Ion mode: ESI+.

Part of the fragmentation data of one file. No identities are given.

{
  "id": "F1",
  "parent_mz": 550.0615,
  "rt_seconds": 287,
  "peak_list": {"512.452": 100, "221.079": 67, "147.050": 33, "281.056": 33, "369.108": 33, "444.042": 33, "512.423": 33, "83.086": 29, "121.095": 29, "211.018": 29, "239.230": 29, "351.354": 29, "477.097": 29}
}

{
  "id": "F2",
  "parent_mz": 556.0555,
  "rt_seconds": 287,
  "peak_list": {"371.225": 100, "538.519": 100, "128.071": 88, "209.212": 88, "356.152": 88, "529.166": 88}
}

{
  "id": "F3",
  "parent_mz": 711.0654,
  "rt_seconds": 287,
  "peak_list": {"338.046": 100, "391.054": 84, "393.045": 57, "391.037": 40, "444.057": 36, "336.064": 30, "389.056": 28, "340.038": 23, "446.049": 22, "442.067": 12, "283.044": 5, "285.051": 5, "287.056": 4, "230.051": 2, "499.070": 2, "701.454": 2, "234.034": 1, "355.055": 1, "387.818": 1, "442.672": 1, "497.032": 1, "400.376": 1}
}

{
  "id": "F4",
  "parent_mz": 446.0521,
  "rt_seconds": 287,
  "peak_list": {"342.001": 100, "73.045": 49, "147.059": 49, "338.054": 49, "82.031": 43, "95.086": 43, "177.036": 43, "322.112": 43, "411.321": 43}
}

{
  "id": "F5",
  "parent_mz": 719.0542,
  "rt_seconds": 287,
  "peak_list": {"395.048": 100, "342.039": 60, "397.050": 60, "340.041": 34, "450.034": 30, "578.509": 29, "448.043": 28, "344.047": 26, "578.536": 21, "338.050": 17, "393.055": 17, "397.019": 13, "399.017": 13, "399.037": 13, "452.036": 13, "346.035": 9, "446.056": 9, "577.504": 9, "578.607": 9, "283.045": 4, "287.037": 4, "338.032": 4, "448.022": 4}
}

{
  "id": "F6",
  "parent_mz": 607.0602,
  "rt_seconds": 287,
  "peak_list": {"337.262": 100, "312.023": 88, "589.400": 88}
}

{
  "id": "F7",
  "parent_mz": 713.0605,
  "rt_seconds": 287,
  "peak_list": {"393.048": 100, "391.048": 78, "338.049": 74, "340.046": 66, "446.037": 45, "444.048": 30, "395.050": 25, "285.049": 16, "448.051": 15, "336.059": 15, "342.046": 13, "389.056": 8, "442.064": 5, "283.044": 3, "336.035": 3, "336.982": 3, "501.065": 3, "572.474": 3, "251.069": 2, "334.995": 2, "353.073": 2, "389.832": 2, "442.041": 2, "571.434": 2, "195.132": 1}
}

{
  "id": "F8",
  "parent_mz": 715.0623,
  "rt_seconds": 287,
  "peak_list": {"340.047": 100, "393.049": 95, "395.048": 44, "338.053": 43, "448.054": 42, "446.050": 38, "391.052": 38, "446.038": 32, "342.039": 32, "340.036": 30, "574.483": 14, "450.043": 11, "444.058": 9, "336.049": 8, "285.050": 6, "287.042": 6, "397.039": 6, "573.475": 5, "344.042": 4, "389.055": 4, "179.036": 2, "283.059": 2, "357.076": 2, "442.080": 2, "574.449": 2, "177.035": 1, "359.080": 1, "389.855": 1}
}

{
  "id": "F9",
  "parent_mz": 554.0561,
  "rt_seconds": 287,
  "peak_list": {"71.032": 100, "166.125": 100, "223.067": 100, "309.189": 100, "444.045": 100, "505.035": 100}
}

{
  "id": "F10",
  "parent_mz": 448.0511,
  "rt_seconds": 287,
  "peak_list": {"113.033": 100, "208.947": 100, "85.096": 50, "97.023": 50, "149.016": 50, "179.027": 50, "286.059": 50, "318.916": 50, "343.001": 50, "107.058": 42, "131.070": 42, "161.051": 42, "199.136": 42, "248.111": 42, "304.171": 42, "429.966": 42}
}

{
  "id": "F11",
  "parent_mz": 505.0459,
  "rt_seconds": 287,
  "peak_list": {"147.058": 100, "121.032": 88}
}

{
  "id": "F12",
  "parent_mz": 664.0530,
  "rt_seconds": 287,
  "peak_list": {"523.472": 100, "184.072": 33, "523.389": 33, "549.482": 33, "549.498": 33, "608.364": 33, "129.061": 29, "453.260": 29, "496.283": 29}
}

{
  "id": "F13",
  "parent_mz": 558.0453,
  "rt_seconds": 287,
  "peak_list": {"540.308": 100, "134.088": 49, "335.247": 49, "126.063": 43, "206.026": 43, "296.125": 43, "522.444": 43}
}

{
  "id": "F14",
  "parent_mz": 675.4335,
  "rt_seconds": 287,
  "peak_list": {"184.071": 100, "502.309": 7, "630.331": 7}
}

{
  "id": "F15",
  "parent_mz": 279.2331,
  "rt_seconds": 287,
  "peak_list": {"149.023": 100, "57.070": 17, "201.045": 2, "121.026": 2, "120.080": 2, "93.035": 1}
}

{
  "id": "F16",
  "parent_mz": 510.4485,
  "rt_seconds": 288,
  "peak_list": {"85.025": 100, "335.264": 100, "85.034": 67, "184.068": 67, "133.089": 33, "349.327": 33, "60.082": 29, "187.150": 29, "259.218": 29, "311.227": 29, "475.227": 29}
}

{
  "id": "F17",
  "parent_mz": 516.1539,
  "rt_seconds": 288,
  "peak_list": {"101.025": 100, "131.039": 100, "227.061": 100, "69.033": 49, "81.030": 49, "97.026": 49, "115.045": 49, "131.028": 49, "140.999": 49, "257.064": 49, "287.061": 49, "341.296": 49, "417.088": 49, "498.322": 49, "166.123": 43, "223.067": 43, "275.082": 43, "339.074": 43, "362.353": 43, "478.885": 43}
}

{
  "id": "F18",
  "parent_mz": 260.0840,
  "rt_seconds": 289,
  "peak_list": {"219.046": 100, "189.047": 61, "202.038": 39, "215.031": 39, "43.018": 20, "93.070": 20, "113.057": 20, "145.077": 20, "157.076": 20, "170.058": 20, "189.041": 20, "202.058": 20, "242.059": 20, "243.090": 20, "77.042": 16, "82.028": 16, "160.082": 16, "198.120": 16}
}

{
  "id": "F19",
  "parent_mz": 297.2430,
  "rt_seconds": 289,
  "peak_list": {"281.053": 100, "265.020": 75, "149.016": 50, "150.025": 50, "69.069": 24, "73.052": 24, "93.040": 24, "97.096": 24, "248.980": 24, "90.087": 21, "128.054": 21, "146.097": 21, "154.084": 21, "201.166": 21, "263.035": 21}
}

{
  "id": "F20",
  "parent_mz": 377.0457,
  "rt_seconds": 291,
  "peak_list": {"102.093": 100, "89.062": 44, "208.155": 27, "209.154": 21, "226.256": 21, "45.033": 17, "103.092": 17, "190.152": 17, "227.258": 17, "245.264": 17, "244.266": 13, "289.284": 13, "43.057": 8, "58.062": 8, "72.079": 8, "332.317": 8, "333.328": 8}
}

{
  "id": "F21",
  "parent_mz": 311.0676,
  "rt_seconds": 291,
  "peak_list": {"59.059": 100, "180.018": 67, "206.029": 67, "83.088": 33, "119.078": 33, "130.060": 33, "136.059": 33, "174.996": 33, "97.067": 29, "140.036": 29, "194.030": 29, "197.161": 29, "249.148": 29}
}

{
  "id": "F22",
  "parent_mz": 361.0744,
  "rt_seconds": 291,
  "peak_list": {"111.055": 100, "227.046": 67, "261.114": 33, "343.042": 33, "109.027": 29, "213.042": 29, "257.021": 29, "303.087": 29}
}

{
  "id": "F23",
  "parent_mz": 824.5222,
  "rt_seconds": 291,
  "peak_list": {"824.515": 100, "522.509": 11, "549.484": 11, "522.557": 8, "597.489": 8, "765.469": 4, "821.903": 4, "95.049": 3, "537.658": 3, "585.498": 3, "708.388": 3, "781.479": 3}
}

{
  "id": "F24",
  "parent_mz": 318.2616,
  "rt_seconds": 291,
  "peak_list": {"300.251": 100, "240.229": 43, "258.239": 32, "146.075": 24, "69.036": 16, "69.029": 8, "82.032": 8, "86.062": 8, "131.082": 8, "107.050": 7, "183.176": 7, "200.103": 7, "237.113": 7, "255.128": 7, "282.237": 7}
}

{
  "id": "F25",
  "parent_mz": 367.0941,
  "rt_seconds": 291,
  "peak_list": {"59.062": 100, "42.033": 6, "157.074": 2, "93.041": 1, "137.077": 1, "313.200": 1, "350.303": 1}
}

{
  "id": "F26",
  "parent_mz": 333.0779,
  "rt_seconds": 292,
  "peak_list": {"98.982": 100, "81.068": 67, "67.052": 33, "93.064": 33, "123.110": 33, "207.033": 33, "333.075": 33, "55.054": 29, "87.054": 29, "121.098": 29, "170.037": 29, "273.171": 29}
}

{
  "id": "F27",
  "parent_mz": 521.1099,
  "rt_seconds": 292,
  "peak_list": {"521.116": 100, "136.062": 33, "162.970": 16, "337.253": 16, "443.263": 16, "475.099": 16, "485.279": 16, "503.096": 16, "519.462": 16, "119.038": 14, "177.108": 14, "209.165": 14, "275.206": 14, "361.094": 14}
}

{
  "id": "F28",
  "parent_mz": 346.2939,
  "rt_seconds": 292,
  "peak_list": {"98.985": 100, "328.284": 15, "286.274": 9, "268.261": 4, "346.298": 4, "176.989": 3, "75.045": 1, "88.073": 1, "328.254": 1, "46.065": 1, "265.071": 1, "284.258": 1, "329.078": 1}
}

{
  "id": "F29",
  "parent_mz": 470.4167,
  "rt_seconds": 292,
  "peak_list": {"453.345": 100, "435.316": 35, "215.113": 12, "313.267": 12, "451.913": 12, "57.033": 10, "67.056": 10, "86.890": 10, "110.958": 10, "195.040": 10, "244.079": 10, "311.066": 10, "332.110": 10}
}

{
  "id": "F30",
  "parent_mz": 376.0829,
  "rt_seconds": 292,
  "peak_list": {"331.059": 100, "105.032": 50, "318.268": 50, "99.042": 24, "136.057": 24, "195.076": 24, "358.073": 24, "85.029": 21, "115.035": 21, "180.002": 21, "247.229": 21, "304.130": 21}
}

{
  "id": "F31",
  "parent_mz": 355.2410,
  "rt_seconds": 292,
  "peak_list": {"81.068": 100, "111.054": 100, "219.090": 100, "241.918": 100, "261.056": 100, "137.046": 88, "163.107": 88, "196.084": 88, "328.282": 88}
}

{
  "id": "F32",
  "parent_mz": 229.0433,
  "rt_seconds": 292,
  "peak_list": {"91.060": 100, "59.057": 49, "110.057": 49, "212.031": 49, "43.055": 43, "103.040": 43, "199.112": 43}
}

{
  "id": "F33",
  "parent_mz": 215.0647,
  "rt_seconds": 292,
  "peak_list": {"197.055": 100, "86.073": 88, "129.071": 88, "154.074": 88}
}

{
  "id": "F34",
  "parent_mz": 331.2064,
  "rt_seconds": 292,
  "peak_list": {"98.984": 100, "210.192": 4, "100.988": 2}
}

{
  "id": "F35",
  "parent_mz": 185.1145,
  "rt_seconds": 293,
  "peak_list": {"55.053": 100, "71.048": 100, "57.053": 49, "91.056": 43, "107.085": 43, "122.057": 43}
}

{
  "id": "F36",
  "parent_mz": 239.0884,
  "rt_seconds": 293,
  "peak_list": {"81.070": 100, "103.089": 100, "44.047": 49, "67.045": 49, "93.067": 49, "93.070": 49, "103.084": 49, "123.045": 49, "136.061": 49, "165.011": 49, "71.086": 43, "112.074": 43, "169.121": 43}
}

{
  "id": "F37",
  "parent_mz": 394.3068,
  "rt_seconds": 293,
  "peak_list": {"45.033": 100, "110.070": 100, "89.058": 67, "156.069": 67, "110.067": 33, "133.083": 33, "150.018": 33, "195.112": 33, "84.093": 29, "127.037": 29, "141.129": 29, "174.937": 29, "377.171": 29}
}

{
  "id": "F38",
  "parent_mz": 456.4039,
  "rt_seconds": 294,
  "peak_list": {"85.028": 100, "397.323": 8, "59.062": 4, "60.087": 4, "71.082": 2, "41.041": 2, "89.054": 2, "133.086": 2, "197.980": 2, "279.142": 2, "323.231": 2, "447.727": 2}
}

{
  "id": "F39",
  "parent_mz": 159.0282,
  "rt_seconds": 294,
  "peak_list": {"82.051": 100, "111.055": 98, "95.060": 87, "83.060": 13, "71.060": 7, "81.044": 7, "93.044": 3, "105.067": 3}
}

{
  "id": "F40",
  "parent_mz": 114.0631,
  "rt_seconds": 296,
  "peak_list": {"44.048": 100, "44.013": 11, "43.029": 9, "55.053": 6, "41.038": 4, "69.072": 4, "96.083": 4, "77.042": 2}
}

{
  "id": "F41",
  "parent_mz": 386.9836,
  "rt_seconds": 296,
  "peak_list": {"59.058": 100, "211.994": 17, "137.046": 14, "197.978": 14, "42.034": 3, "209.059": 3, "209.071": 3, "120.043": 3, "159.080": 3, "248.168": 3, "269.085": 3}
}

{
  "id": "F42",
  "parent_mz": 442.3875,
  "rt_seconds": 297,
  "peak_list": {"442.386": 100, "85.028": 85, "136.059": 15, "60.078": 8, "144.102": 8, "383.306": 8, "59.058": 4, "125.091": 3, "316.910": 3}
}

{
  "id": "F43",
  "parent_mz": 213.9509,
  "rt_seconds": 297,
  "peak_list": {"77.038": 100, "71.009": 21, "186.106": 21}
}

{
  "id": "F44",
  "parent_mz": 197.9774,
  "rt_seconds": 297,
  "peak_list": {"86.059": 100, "110.058": 100, "68.042": 49, "98.093": 49, "183.079": 49, "56.050": 43, "104.106": 43, "155.068": 43}
}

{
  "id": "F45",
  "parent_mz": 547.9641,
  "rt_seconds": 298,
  "peak_list": {"197.982": 100, "372.966": 60, "464.406": 15, "184.068": 2, "371.802": 2, "464.361": 2}
}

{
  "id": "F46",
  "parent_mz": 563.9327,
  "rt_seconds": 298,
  "peak_list": {"213.955": 100, "136.062": 40, "388.940": 24, "197.978": 18, "268.105": 12, "372.980": 12, "184.072": 6, "374.982": 6, "133.090": 5, "315.206": 5}
}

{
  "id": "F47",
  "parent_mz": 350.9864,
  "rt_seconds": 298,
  "peak_list": {"197.980": 100, "67.321": 3, "145.457": 3, "179.057": 3}
}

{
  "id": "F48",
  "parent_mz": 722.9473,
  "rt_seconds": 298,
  "peak_list": {"547.949": 100, "372.974": 92, "197.973": 8, "576.508": 8, "368.342": 3, "534.161": 3, "565.490": 3}
}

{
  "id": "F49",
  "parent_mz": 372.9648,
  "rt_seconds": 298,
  "peak_list": {"197.978": 100, "85.025": 4, "137.066": 4, "60.079": 1, "136.054": 1, "179.087": 1, "331.998": 1}
}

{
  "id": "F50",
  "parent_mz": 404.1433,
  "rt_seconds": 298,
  "peak_list": {"136.063": 100, "268.105": 18}
}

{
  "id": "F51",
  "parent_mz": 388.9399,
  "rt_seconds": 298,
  "peak_list": {"213.957": 100, "59.062": 96, "129.054": 82, "101.063": 22, "71.082": 7, "102.067": 7, "213.930": 7, "268.170": 7, "270.257": 7, "56.060": 6, "98.982": 6, "123.115": 6, "141.067": 6, "189.086": 6, "294.247": 6}
}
